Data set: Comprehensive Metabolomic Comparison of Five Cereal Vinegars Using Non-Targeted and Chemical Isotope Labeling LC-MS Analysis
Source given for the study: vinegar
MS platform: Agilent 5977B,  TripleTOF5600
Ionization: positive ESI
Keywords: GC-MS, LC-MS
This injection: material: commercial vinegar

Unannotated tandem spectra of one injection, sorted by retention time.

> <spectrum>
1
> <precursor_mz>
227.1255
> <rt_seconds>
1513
mass       Int.
---------------------
211.0343   999
69.0720    571
84.9639    507
135.0846   479
70.0646    460
185.8817   375
55.9393    103
END

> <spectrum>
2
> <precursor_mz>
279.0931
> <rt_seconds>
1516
mass       Int.
---------------------
149.0225   999
201.0448   200
279.0946   143
121.0277   76
END

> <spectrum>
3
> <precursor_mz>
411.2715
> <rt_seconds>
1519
mass       Int.
---------------------
252.9659   999
136.9301   735
END

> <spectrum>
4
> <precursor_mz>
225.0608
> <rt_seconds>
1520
mass       Int.
---------------------
209.0283   999
192.9976   571
147.0427   114
211.0022   109
166.9764   97
164.9546   96
135.0085   76
154.0666   70
192.0039   52
73.0492    48
120.9936   41
END

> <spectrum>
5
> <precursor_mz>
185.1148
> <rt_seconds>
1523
mass       Int.
---------------------
98.9591    999
84.9608    384
156.8846   307
58.9432    226
57.9381    168
72.0520    166
70.0668    123
155.0745   122
54.9483    109
53.9393    108
57.0706    74
55.0566    73
115.0536   53
END

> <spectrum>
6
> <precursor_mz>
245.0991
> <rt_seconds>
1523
mass       Int.
---------------------
70.0658    999
120.0846   560
154.0742   550
227.0514   308
117.0582   295
120.0766   224
77.0380    180
142.0804   81
55.9350    51
END

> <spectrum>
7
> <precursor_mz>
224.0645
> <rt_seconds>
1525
mass       Int.
---------------------
208.0328   999
192.0016   864
165.9838   181
163.9678   180
191.0008   178
161.9521   171
120.0008   90
154.8900   58
137.9599   55
207.0361   51
179.9657   47
END

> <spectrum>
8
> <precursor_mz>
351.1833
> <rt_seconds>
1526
mass       Int.
---------------------
263.1315   999
351.1833   966
105.0026   103
261.1129   61
END

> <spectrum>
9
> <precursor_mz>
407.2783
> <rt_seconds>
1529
mass       Int.
---------------------
347.2546   999
407.2780   966
389.2553   76
END

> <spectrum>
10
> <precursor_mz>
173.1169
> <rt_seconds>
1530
mass       Int.
---------------------
90.9036    999
131.9325   270
71.0605    174
90.9779    159
55.9373    145
171.0807   145
76.0214    121
158.0563   105
72.9359    71
132.0003   64
62.9843    44
END

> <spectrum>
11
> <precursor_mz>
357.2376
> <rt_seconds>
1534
mass       Int.
---------------------
86.0994    999
132.1012   640
198.1511   369
115.0360   316
57.0725    173
69.0731    136
187.0739   45
END

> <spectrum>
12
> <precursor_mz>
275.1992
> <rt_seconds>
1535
mass       Int.
---------------------
257.2650   999
84.9620    861
201.0438   530
174.0590   493
88.0765    467
128.0637   423
257.2726   400
91.0573    357
202.0450   354
202.0566   354
170.0376   325
105.0359   255
142.0805   148
77.0405    109
END

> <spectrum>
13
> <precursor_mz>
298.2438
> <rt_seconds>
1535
mass       Int.
---------------------
282.0488   999
266.0232   579
207.0271   313
249.9857   145
73.0484    127
191.9974   127
281.0530   115
250.0002   91
266.0112   75
END

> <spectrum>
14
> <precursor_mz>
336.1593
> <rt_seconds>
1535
mass       Int.
---------------------
290.1522   999
171.1013   215
128.0628   198
170.0975   193
143.0830   150
91.0527    125
336.1589   120
198.0842   77
172.0823   72
262.1613   53
117.0675   47
190.1264   45
172.0927   43
END

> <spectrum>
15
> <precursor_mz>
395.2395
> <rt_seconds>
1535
mass       Int.
---------------------
395.2444   999
335.2228   358
195.0970   104
335.1995   99
335.2087   49
195.0876   38
193.0104   37
349.1731   25
END

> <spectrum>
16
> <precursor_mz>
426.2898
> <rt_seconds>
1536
mass       Int.
---------------------
238.0755   999
227.0304   244
101.0612   163
END

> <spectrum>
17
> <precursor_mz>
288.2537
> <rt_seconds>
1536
mass       Int.
---------------------
288.2532   999
116.0693   562
102.0540   146
270.2477   129
57.0713    119
210.2249   114
86.0614    109
86.9509    98
84.0485    72
END

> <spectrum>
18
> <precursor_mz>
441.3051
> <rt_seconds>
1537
mass       Int.
---------------------
441.3050   999
346.2790   286
346.2553   129
178.0829   103
264.2321   50
END

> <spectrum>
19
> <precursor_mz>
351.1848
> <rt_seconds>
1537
mass       Int.
---------------------
223.1002   999
241.0711   488
333.1853   338
181.0456   166
203.1462   132
139.0075   109
72.0850    79
148.9845   75
55.9350    69
263.0965   50
263.1194   50
223.0670   46
END

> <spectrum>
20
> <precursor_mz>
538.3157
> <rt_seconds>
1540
mass       Int.
---------------------
538.3182   999
283.0479   813
281.0500   659
520.3116   508
417.0242   290
282.0490   276
343.0100   244
328.9529   198
267.0212   184
521.1464   182
326.9789   175
147.0650   165
265.0243   147
505.1083   142
END

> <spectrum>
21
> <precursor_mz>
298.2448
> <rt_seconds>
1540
mass       Int.
---------------------
282.0510   999
249.9884   757
266.0287   544
208.0345   293
266.0189   284
191.0010   200
252.0028   184
266.0049   142
206.0187   125
192.8898   121
191.9946   121
180.0043   117
191.0118   80
74.9314    50
END

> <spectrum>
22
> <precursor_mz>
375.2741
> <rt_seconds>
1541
mass       Int.
---------------------
279.2318   999
254.9698   409
79.0521    285
269.9902   210
269.0009   210
81.0674    154
279.2491   143
254.9552   136
167.1423   110
67.0589    70
END

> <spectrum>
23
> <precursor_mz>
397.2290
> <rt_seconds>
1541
mass       Int.
---------------------
337.2332   999
337.2080   138
END

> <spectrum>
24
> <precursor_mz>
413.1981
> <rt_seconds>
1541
mass       Int.
---------------------
353.2034   999
301.1323   868
176.9936   333
END

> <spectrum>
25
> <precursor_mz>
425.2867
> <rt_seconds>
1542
mass       Int.
---------------------
407.2708   999
END

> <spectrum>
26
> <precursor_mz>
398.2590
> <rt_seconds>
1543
mass       Int.
---------------------
398.2642   999
338.2300   513
338.2458   182
72.0814    60
149.1017   58
93.0692    35
END

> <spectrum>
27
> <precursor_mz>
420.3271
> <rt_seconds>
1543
mass       Int.
---------------------
279.2269   999
149.0242   949
297.2421   469
150.0202   273
81.0681    147
155.1098   135
227.1626   127
57.0754    41
END

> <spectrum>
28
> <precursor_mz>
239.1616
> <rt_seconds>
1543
mass       Int.
---------------------
156.8872   999
152.0631   240
98.9724    49
END

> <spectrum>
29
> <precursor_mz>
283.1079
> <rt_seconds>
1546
mass       Int.
---------------------
209.0707   999
181.0788   584
154.0646   301
172.8623   176
237.0686   166
127.0480   151
227.0814   76
72.9383    71
200.8571   71
77.0399    59
237.0553   52
213.8902   49
END

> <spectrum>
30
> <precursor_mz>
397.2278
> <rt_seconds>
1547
mass       Int.
---------------------
337.2286   999
279.1217   390
137.0242   61
END

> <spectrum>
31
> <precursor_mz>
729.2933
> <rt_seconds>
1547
mass       Int.
---------------------
729.2868   999
539.1996   120
367.1336   66
281.0924   58
299.1012   37
453.1706   37
539.2377   30
471.1809   28
453.1844   18
625.2458   11
END

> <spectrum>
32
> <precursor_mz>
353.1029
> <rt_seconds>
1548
mass       Int.
---------------------
335.1741   999
157.0473   684
83.0136    249
END

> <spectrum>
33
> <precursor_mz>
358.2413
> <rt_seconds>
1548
mass       Int.
---------------------
341.0957   999
86.0969    408
241.0858   374
229.0430   329
115.0419   254
98.9865    216
341.0739   200
187.9805   198
161.9863   184
152.0621   138
81.0751    130
253.9599   115
67.0606    89
132.1068   64
END

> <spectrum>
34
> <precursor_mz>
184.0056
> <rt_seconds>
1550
mass       Int.
---------------------
56.9453    999
84.9618    861
101.9477   468
72.9408    375
97.9703    345
142.9641   333
55.9393    323
55.9598    323
70.9604    176
70.0680    175
116.0542   150
72.9364    119
71.9562    118
51.0308    50
END

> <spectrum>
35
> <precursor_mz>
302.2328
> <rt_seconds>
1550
mass       Int.
---------------------
256.1686   999
200.1093   400
188.1086   316
127.0045   218
217.0515   175
145.1003   161
171.0815   155
110.0643   117
56.9703    79
128.0070   76
224.1368   67
204.9504   64
113.0304   63
157.0447   56
END

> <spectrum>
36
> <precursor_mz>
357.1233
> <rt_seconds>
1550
mass       Int.
---------------------
115.0388   999
86.0982    707
227.0370   689
240.0843   656
268.9868   444
87.0426    442
132.1006   389
187.9751   371
140.9933   362
55.9371    304
73.0451    275
69.0734    253
339.1779   250
57.0738    243
END

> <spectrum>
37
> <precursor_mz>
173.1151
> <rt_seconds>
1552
mass       Int.
---------------------
90.9027    999
131.9281   345
62.9838    279
71.0622    169
103.0274   136
72.9392    114
55.9384    100
88.0127    94
55.9355    50
END

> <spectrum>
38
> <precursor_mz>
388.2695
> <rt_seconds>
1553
mass       Int.
---------------------
355.0698   999
266.9997   971
250.9647   377
73.0492    233
371.1057   175
281.0519   158
293.2180   138
248.9897   132
129.0523   109
268.9822   79
265.0264   78
222.9352   66
275.2118   60
339.0353   57
END

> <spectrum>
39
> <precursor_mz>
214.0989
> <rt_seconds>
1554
mass       Int.
---------------------
131.9328   999
104.0524   609
179.0715   599
166.0802   385
153.0612   370
141.0675   355
128.0145   338
84.9646    275
132.9008   258
90.8957    214
77.0417    197
72.9358    191
128.0640   169
111.0704   157
END

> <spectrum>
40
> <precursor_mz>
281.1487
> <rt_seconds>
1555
mass       Int.
---------------------
151.0264   999
265.0215   685
150.0288   549
248.9880   487
203.0500   360
191.0018   271
73.0496    264
205.0151   261
207.0267   242
239.8610   217
122.0556   217
149.0192   205
95.0823    205
202.0497   179
END

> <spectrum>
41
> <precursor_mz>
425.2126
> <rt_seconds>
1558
mass       Int.
---------------------
140.9198   999
END

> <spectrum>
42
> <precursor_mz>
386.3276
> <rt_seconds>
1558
mass       Int.
---------------------
341.0915   999
323.2655   715
323.2501   310
211.1014   211
140.9187   173
123.1108   108
107.0975   50
END

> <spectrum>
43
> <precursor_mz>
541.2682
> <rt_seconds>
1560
mass       Int.
---------------------
397.2195   999
379.2037   473
481.2496   394
439.2415   295
381.2059   243
335.2011   212
253.1544   198
439.2274   105
397.2486   99
379.2300   97
283.0467   42
END

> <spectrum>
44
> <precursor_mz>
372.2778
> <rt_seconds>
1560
mass       Int.
---------------------
267.9987   999
266.9989   462
251.9657   437
356.0643   341
73.0478    300
356.0804   273
282.0510   251
250.9675   230
249.9869   147
266.0199   113
74.0492    111
248.9955   111
222.9393   102
192.0056   97
END

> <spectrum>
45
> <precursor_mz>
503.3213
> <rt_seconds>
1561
mass       Int.
---------------------
305.2429   999
467.2907   514
209.1997   499
287.2442   292
323.2549   228
133.1026   227
467.3141   160
109.0664   120
135.1153   115
121.0998   81
95.0485    72
147.1110   60
END

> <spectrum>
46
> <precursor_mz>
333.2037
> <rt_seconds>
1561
mass       Int.
---------------------
333.2086   999
98.9838    279
232.8229   133
273.1168   96
56.9668    66
259.0762   47
END

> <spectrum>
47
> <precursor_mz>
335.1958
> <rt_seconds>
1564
mass       Int.
---------------------
164.1032   999
136.1030   528
146.0961   487
149.0215   307
193.9643   280
156.8935   252
149.0270   246
158.1041   190
233.1730   154
84.9646    93
68.0483    83
172.8619   66
149.0155   61
END

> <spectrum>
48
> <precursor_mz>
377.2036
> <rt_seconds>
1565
mass       Int.
---------------------
295.2085   999
359.2866   735
177.1394   580
221.0387   576
270.9998   478
235.2086   446
149.0250   118
END

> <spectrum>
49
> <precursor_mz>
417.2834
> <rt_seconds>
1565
mass       Int.
---------------------
279.2256   999
371.1963   358
367.0745   316
399.0968   247
371.2095   238
297.2480   71
261.2182   67
END

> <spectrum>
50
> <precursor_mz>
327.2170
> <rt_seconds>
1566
mass       Int.
---------------------
98.9849    999
174.9913   176
152.0622   168
215.0235   137
80.9743    126
77.0375    105
168.0606   103
228.0930   100
251.0406   88
233.0314   82
153.0809   58
229.0879   51
226.0786   51
151.0569   51
END

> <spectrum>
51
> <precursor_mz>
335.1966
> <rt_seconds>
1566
mass       Int.
---------------------
149.0186   999
146.0910   934
149.0302   507
146.0671   402
164.1011   319
335.2001   304
80.0573    223
156.8918   208
69.0711    207
127.0047   145
164.1173   106
84.9679    77
END

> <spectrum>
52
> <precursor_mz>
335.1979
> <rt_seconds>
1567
mass       Int.
---------------------
149.0234   999
164.1039   819
136.1093   507
192.0942   284
198.9817   216
147.1170   186
146.1003   185
131.0753   176
57.0723    116
299.1925   88
159.0210   65
84.9639    47
68.0512    42
END

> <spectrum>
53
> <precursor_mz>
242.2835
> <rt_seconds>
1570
mass       Int.
---------------------
242.2816   999
172.8630   121
71.0883    116
141.9569   87
97.9695    82
55.9351    41
122.9544   41
57.0749    28
55.0556    27
100.9322   18
56.9422    14
END

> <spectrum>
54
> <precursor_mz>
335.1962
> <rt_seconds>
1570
mass       Int.
---------------------
164.1075   999
149.0254   568
124.9924   470
136.1048   280
101.0641   181
149.0139   146
146.0928   145
192.1067   83
END

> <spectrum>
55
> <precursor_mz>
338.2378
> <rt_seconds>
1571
mass       Int.
---------------------
293.1077   999
171.1351   267
281.0510   257
91.0505    122
124.0011   85
67.0554    84
55.0566    76
110.9768   54
84.9581    47
293.1743   44
292.0518   44
END

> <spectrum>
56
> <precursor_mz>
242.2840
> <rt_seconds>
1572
mass       Int.
---------------------
242.2819   999
57.0731    132
71.0880    125
172.8622   122
141.9579   104
130.1574   87
72.9384    83
97.9689    79
55.9372    49
56.9433    42
84.9613    41
184.1197   37
155.8576   32
122.9490   29
END

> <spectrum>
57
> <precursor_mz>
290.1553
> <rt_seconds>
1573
mass       Int.
---------------------
272.1417   999
290.1529   699
242.2416   360
256.1126   174
202.8898   107
91.0561    71
156.8918   62
244.1100   62
243.0995   62
242.0945   62
230.8879   61
202.0650   57
81.0681    54
140.9028   47
END

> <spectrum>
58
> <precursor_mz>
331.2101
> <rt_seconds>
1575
mass       Int.
---------------------
98.9855    999
331.2070   534
80.9773    176
269.1908   53
END

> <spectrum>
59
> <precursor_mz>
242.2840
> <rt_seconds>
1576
mass       Int.
---------------------
242.2808   999
141.9570   691
172.8667   560
200.8787   503
97.9758    352
56.9466    325
72.9392    303
97.9690    227
214.0461   201
172.8550   187
57.0738    173
72.9423    160
55.9331    159
96.9638    135
END

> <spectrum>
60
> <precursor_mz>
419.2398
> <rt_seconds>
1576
mass       Int.
---------------------
149.0229   999
341.1995   149
374.2313   146
359.2089   95
217.0836   89
85.1013    79
331.8422   73
323.1936   72
71.0940    64
71.0859    47
END

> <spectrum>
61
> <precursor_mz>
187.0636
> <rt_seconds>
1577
mass       Int.
---------------------
72.9384    999
56.9445    801
55.9349    589
100.9301   330
59.9325    296
100.9549   275
97.9718    216
60.9419    128
89.9363    52
END

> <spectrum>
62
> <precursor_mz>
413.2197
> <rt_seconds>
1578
mass       Int.
---------------------
353.1930   999
301.1469   753
301.1328   527
353.2098   513
227.0322   453
241.0727   347
223.0607   125
171.0078   110
266.1257   91
END

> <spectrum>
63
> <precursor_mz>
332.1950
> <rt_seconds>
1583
mass       Int.
---------------------
270.1963   999
279.2312   957
268.1690   397
81.0713    384
149.0989   331
95.0987    330
169.1111   284
93.0653    253
200.1190   247
182.1047   236
165.1303   225
128.0592   198
212.1052   191
202.1355   186
END

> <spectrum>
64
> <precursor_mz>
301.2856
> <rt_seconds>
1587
mass       Int.
---------------------
127.0084   999
84.9594    124
69.0743    75
259.8344   73
255.1557   72
193.0025   62
79.0572    40
END

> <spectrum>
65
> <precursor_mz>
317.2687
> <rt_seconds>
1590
mass       Int.
---------------------
245.2148   999
109.0982   933
317.2692   909
69.0759    901
81.0714    747
160.8764   647
83.0850    582
204.8978   548
189.1680   526
55.0574    426
245.2336   400
51.9432    276
107.0895   264
56.9694    193
END

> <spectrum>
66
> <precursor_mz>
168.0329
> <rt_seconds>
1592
mass       Int.
---------------------
127.0077   999
84.9613    487
71.9524    266
94.0642    209
85.9660    171
145.0201   148
77.0394    135
110.0644   129
150.0493   75
92.0478    59
71.9602    40
END

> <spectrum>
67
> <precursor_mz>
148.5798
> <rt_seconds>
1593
mass       Int.
---------------------
65.0387    999
72.9399    296
56.9666    196
71.9264    196
62.9836    137
51.0251    124
77.0417    51
END

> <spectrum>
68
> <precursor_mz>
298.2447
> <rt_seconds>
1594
mass       Int.
---------------------
282.0504   999
266.0081   339
266.0260   339
249.9929   219
191.9977   211
249.9765   87
248.9850   87
END

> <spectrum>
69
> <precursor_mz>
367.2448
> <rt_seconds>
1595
mass       Int.
---------------------
279.7763   999
149.0234   365
END

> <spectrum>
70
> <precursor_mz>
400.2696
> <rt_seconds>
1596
mass       Int.
---------------------
347.2276   999
283.1942   501
329.2150   405
329.1995   375
319.2285   266
235.1335   228
221.1134   166
175.0763   99
81.0764    67
231.1402   57
121.1001   41
END

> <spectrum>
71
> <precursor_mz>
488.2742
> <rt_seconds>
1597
mass       Int.
---------------------
263.1364   999
70.0670    403
323.2064   186
323.1861   167
442.2438   72
END

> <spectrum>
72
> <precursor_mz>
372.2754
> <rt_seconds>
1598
mass       Int.
---------------------
267.9970   999
251.9622   817
356.0718   622
266.9962   518
73.0478    386
266.0218   337
250.9688   316
249.9967   294
282.0583   220
74.0506    201
268.0209   124
273.2101   114
207.0295   99
98.9871    96
END

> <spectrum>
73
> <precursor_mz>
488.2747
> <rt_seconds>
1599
mass       Int.
---------------------
263.1427   999
70.0666    484
323.2052   322
323.1823   167
198.1416   93
272.9419   54
END

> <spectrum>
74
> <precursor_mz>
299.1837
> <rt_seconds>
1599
mass       Int.
---------------------
283.0530   999
250.9873   676
283.0402   538
267.0194   448
73.0510    208
257.8205   196
207.0155   88
253.2511   48
56.9673    46
207.0327   44
END

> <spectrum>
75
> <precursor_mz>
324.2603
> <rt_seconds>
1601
mass       Int.
---------------------
279.0953   999
149.0303   230
201.0497   134
82.9878    86
201.0403   67
END

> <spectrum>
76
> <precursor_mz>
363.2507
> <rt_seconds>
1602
mass       Int.
---------------------
363.2551   999
261.0420   506
217.0558   372
212.1312   170
135.1121   108
251.0538   74
217.0426   69
55.0571    52
211.1242   34
211.1406   34
END

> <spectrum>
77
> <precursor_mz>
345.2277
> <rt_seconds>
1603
mass       Int.
---------------------
328.0796   999
147.1196   585
345.2268   427
211.1279   367
129.0562   209
195.0538   193
285.8636   155
111.0520   145
211.1359   100
152.0654   85
309.2502   81
56.9663    69
55.9346    69
193.1250   64
END

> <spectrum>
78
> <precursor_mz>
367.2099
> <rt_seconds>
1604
mass       Int.
---------------------
367.2129   999
171.8603   124
193.1339   88
337.1190   87
321.2044   85
281.0914   79
149.0139   77
119.0902   69
203.8470   68
163.0813   61
84.9620    58
203.8569   45
88.1147    44
188.8607   43
END

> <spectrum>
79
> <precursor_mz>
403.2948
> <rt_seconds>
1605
mass       Int.
---------------------
403.2907   999
344.2482   221
279.2407   214
147.0815   207
175.0772   204
313.0993   136
273.1754   85
67.0569    84
105.0670   79
161.0896   65
129.0209   58
114.0953   55
81.0707    48
72.0845    44
END

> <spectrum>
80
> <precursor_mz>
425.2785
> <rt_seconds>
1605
mass       Int.
---------------------
425.2791   999
393.1075   124
337.2396   115
END

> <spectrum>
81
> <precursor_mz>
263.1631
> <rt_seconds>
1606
mass       Int.
---------------------
140.0506   999
167.0597   952
203.0848   628
143.0839   272
195.0498   238
192.9289   237
105.0322   181
56.9654    172
98.9790    170
55.9350    128
117.0689   123
95.0850    111
110.9730   60
77.0392    50
END

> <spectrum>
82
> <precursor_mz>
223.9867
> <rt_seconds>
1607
mass       Int.
---------------------
192.0023   999
208.0284   819
133.0184   179
134.0137   112
150.0199   111
163.9703   100
73.0454    66
161.9505   66
141.9288   62
207.0367   56
189.9765   54
165.9825   50
120.0056   43
END

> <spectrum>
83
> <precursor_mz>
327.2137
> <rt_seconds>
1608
mass       Int.
---------------------
98.9843    999
152.0636   223
174.9942   179
215.0231   165
80.9740    155
168.0595   123
233.0402   98
77.0410    84
153.0702   73
228.0944   55
END

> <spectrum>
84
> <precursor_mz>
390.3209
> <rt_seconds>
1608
mass       Int.
---------------------
268.9982   999
357.0674   924
252.9667   596
250.9901   266
180.9590   207
73.0514    200
208.0367   185
270.9750   169
295.2358   136
74.0501    132
147.1109   124
273.0838   85
75.0432    67
295.2254   44
END

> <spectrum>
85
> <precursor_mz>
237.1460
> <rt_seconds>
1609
mass       Int.
---------------------
165.9042   999
132.9047   767
195.9049   527
98.9739    505
131.0838   345
55.9370    248
83.0489    195
149.0137   187
149.0258   187
149.9011   174
191.0253   169
177.9184   163
77.0355    161
160.9068   155
END

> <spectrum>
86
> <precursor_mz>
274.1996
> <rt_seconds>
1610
mass       Int.
---------------------
201.0455   999
256.2636   274
88.0772    115
106.0880   71
173.0510   68
70.0664    67
141.0688   47
77.0429    45
84.9582    45
END

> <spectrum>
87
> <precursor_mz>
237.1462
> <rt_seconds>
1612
mass       Int.
---------------------
132.9034   999
147.0660   843
165.9025   737
195.9090   730
237.1465   669
91.0561    575
98.9751    544
130.9985   498
149.9124   491
163.0385   476
165.0738   432
84.9555    401
150.9149   345
218.9298   249
END

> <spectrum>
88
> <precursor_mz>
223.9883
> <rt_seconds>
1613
mass       Int.
---------------------
208.0334   999
191.9987   778
190.9974   173
119.9935   82
163.9723   72
162.9523   64
133.0107   58
165.9846   48
161.9513   48
84.9372    46
141.9358   45
132.9057   43
END

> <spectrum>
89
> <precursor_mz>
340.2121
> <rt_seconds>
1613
mass       Int.
---------------------
277.1830   999
259.1772   429
287.1571   339
221.1063   149
57.0733    50
END

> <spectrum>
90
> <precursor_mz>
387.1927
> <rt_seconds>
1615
mass       Int.
---------------------
331.1309   999
175.0155   804
275.0713   171
387.1905   156
231.0790   114
83.0500    42
END

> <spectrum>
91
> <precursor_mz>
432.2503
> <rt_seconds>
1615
mass       Int.
---------------------
331.1302   999
387.1927   612
175.0135   304
231.0790   62
275.0769   61
275.0602   44
227.0404   43
END
